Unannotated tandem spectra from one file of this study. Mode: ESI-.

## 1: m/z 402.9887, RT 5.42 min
#m/z (Th)	I(rel)
96.9601	1.000
114.9264	0.083
202.0788	0.381
257.0854	0.313
293.0616	0.216
295.0586	0.089
329.0384	0.171
331.0356	0.174
365.0150	0.187
367.0123	0.571
402.9888	0.620

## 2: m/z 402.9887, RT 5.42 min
#m/z (Th)	I(rel)
96.9602	1.000
202.0788	0.274
257.0855	0.287
293.0621	0.209
295.0596	0.082
329.0385	0.193
331.0357	0.187
365.0154	0.207
367.0127	0.649
402.9890	0.540

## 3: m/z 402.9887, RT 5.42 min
#m/z (Th)	I(rel)
96.9601	1.000
202.0788	0.438
257.0851	0.335
293.0618	0.296
329.0383	0.210
331.0364	0.213
365.0148	0.218
367.0123	0.790
402.9883	0.612

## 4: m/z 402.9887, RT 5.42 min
#m/z (Th)	I(rel)
96.9602	1.000
257.0856	0.201
293.0624	0.227
367.0124	0.487
402.9888	0.468

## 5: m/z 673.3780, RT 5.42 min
#m/z (Th)	I(rel)
202.0788	0.748
580.3720	1.000

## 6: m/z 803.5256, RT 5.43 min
#m/z (Th)	I(rel)
144.0780	0.013
202.0788	0.037
235.1812	0.023
270.2183	0.022
279.2375	0.014
297.2182	0.018
380.2665	0.040
398.2766	0.140
696.5024	0.583
697.5053	0.049
713.5010	0.027
740.5281	0.243
741.5328	0.021
743.5432	0.038
757.5281	0.032
803.5250	1.000

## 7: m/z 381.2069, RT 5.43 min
#m/z (Th)	I(rel)
381.2069	1.000

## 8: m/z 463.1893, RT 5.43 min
#m/z (Th)	I(rel)
463.1892	1.000

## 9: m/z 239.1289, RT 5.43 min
#m/z (Th)	I(rel)
239.1289	1.000

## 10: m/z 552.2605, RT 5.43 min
#m/z (Th)	I(rel)
552.2604	1.000

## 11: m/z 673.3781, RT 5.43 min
#m/z (Th)	I(rel)
202.0788	0.491
580.3716	1.000

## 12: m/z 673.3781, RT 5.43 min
#m/z (Th)	I(rel)
202.0788	0.112
580.3711	0.228
610.3817	0.110
673.3731	1.000

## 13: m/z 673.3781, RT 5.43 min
#m/z (Th)	I(rel)
580.3716	0.190
610.3821	0.103
673.3757	1.000

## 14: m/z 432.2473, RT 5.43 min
#m/z (Th)	I(rel)
431.2438	1.000
432.2472	0.284

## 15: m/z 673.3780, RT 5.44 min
#m/z (Th)	I(rel)
673.3780	1.000

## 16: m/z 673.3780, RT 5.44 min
#m/z (Th)	I(rel)
202.0788	0.096
580.3720	0.235
610.3821	0.125
673.3775	1.000

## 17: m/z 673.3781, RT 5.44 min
#m/z (Th)	I(rel)
202.0788	0.081
580.3718	0.195
610.3821	0.106
673.3766	1.000

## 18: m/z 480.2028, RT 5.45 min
#m/z (Th)	I(rel)
480.2028	1.000

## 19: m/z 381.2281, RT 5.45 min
#m/z (Th)	I(rel)
381.2281	1.000

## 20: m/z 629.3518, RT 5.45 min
#m/z (Th)	I(rel)
202.0788	0.864
566.3558	1.000

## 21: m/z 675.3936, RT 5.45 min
#m/z (Th)	I(rel)
202.0788	0.630
484.2772	1.000
612.3966	0.474

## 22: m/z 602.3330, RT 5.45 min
#m/z (Th)	I(rel)
602.3330	1.000

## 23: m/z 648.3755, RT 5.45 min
#m/z (Th)	I(rel)
72.0423	0.046
115.0513	0.056
202.0788	0.056
228.1717	0.060
285.1926	0.047
309.1922	0.037
327.2036	0.173
385.2450	0.037
484.2775	0.794
580.3719	0.039
612.3974	0.376
648.3735	1.000

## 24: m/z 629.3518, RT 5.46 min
#m/z (Th)	I(rel)
69.9288	0.050
202.0788	0.044
566.3561	0.133
629.3521	1.000

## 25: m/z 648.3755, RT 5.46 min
#m/z (Th)	I(rel)
648.3755	1.000

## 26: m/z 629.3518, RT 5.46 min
#m/z (Th)	I(rel)
202.0788	0.936
566.3558	1.000

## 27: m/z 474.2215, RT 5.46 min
#m/z (Th)	I(rel)
473.2181	1.000
474.2214	0.274

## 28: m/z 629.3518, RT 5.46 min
#m/z (Th)	I(rel)
69.9288	0.050
566.3560	0.147
629.3521	1.000

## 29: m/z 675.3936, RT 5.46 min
#m/z (Th)	I(rel)
75.0446	0.049
202.0788	0.031
484.2782	0.073
612.3978	0.078
675.3935	1.000

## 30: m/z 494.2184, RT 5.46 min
#m/z (Th)	I(rel)
494.2186	1.000

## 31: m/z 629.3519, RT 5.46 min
#m/z (Th)	I(rel)
602.3329	0.094
603.3367	0.037
604.3313	0.030
612.3618	0.313
613.3652	0.108
614.3680	0.026
629.3519	1.000

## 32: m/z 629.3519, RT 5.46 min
#m/z (Th)	I(rel)
69.9288	0.049
202.0788	0.057
566.3555	0.169
629.3517	1.000

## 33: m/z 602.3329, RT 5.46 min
#m/z (Th)	I(rel)
566.3557	1.000
602.3329	0.995

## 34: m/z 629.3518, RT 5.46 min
#m/z (Th)	I(rel)
566.3560	0.156
629.3518	1.000

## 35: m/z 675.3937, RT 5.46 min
#m/z (Th)	I(rel)
602.3331	0.102
603.3365	0.037
604.3305	0.030
612.3620	0.232
613.3651	0.079
614.3675	0.018
629.3519	0.567
630.3552	0.186
631.3572	0.039
675.3937	1.000

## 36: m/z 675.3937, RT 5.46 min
#m/z (Th)	I(rel)
202.0788	0.109
675.3932	1.000

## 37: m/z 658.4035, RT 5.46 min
#m/z (Th)	I(rel)
658.4035	1.000

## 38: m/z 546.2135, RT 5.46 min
#m/z (Th)	I(rel)
546.2135	1.000

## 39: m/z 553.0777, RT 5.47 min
#m/z (Th)	I(rel)
553.0779	1.000

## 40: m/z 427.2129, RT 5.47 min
#m/z (Th)	I(rel)
67.0189	0.032
202.0788	0.082
341.2119	0.176
353.1750	0.043
383.2222	0.262
395.1862	0.178
399.2119	0.064
409.1984	0.029
427.2085	1.000

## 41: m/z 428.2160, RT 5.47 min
#m/z (Th)	I(rel)
427.2127	1.000
428.2159	0.251

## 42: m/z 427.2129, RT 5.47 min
#m/z (Th)	I(rel)
427.2129	1.000

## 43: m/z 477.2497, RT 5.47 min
#m/z (Th)	I(rel)
477.2496	1.000

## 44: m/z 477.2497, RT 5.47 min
#m/z (Th)	I(rel)
202.0788	1.000
477.2485	0.790

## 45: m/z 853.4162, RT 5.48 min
#m/z (Th)	I(rel)
853.4164	1.000

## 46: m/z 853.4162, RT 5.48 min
#m/z (Th)	I(rel)
123.0453	0.170
202.0788	0.256
339.1961	0.414
341.2118	0.980
383.2224	0.744
425.1966	1.000
426.2002	0.225
427.2098	0.322

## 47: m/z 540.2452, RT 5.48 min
#m/z (Th)	I(rel)
61.9885	1.000
202.0788	0.085
240.1353	0.108

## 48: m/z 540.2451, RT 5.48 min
#m/z (Th)	I(rel)
523.2551	1.000
524.2584	0.295
525.2613	0.054
540.2452	0.628

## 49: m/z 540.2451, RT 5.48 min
#m/z (Th)	I(rel)
61.9885	1.000
202.0788	0.035
540.2447	0.033

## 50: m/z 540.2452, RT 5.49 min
#m/z (Th)	I(rel)
61.9884	1.000
202.0788	0.073
240.1353	0.151
281.1293	0.040

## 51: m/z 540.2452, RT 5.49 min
#m/z (Th)	I(rel)
61.9885	1.000
202.0788	0.086
240.1354	0.150
281.1293	0.041
299.1403	0.032
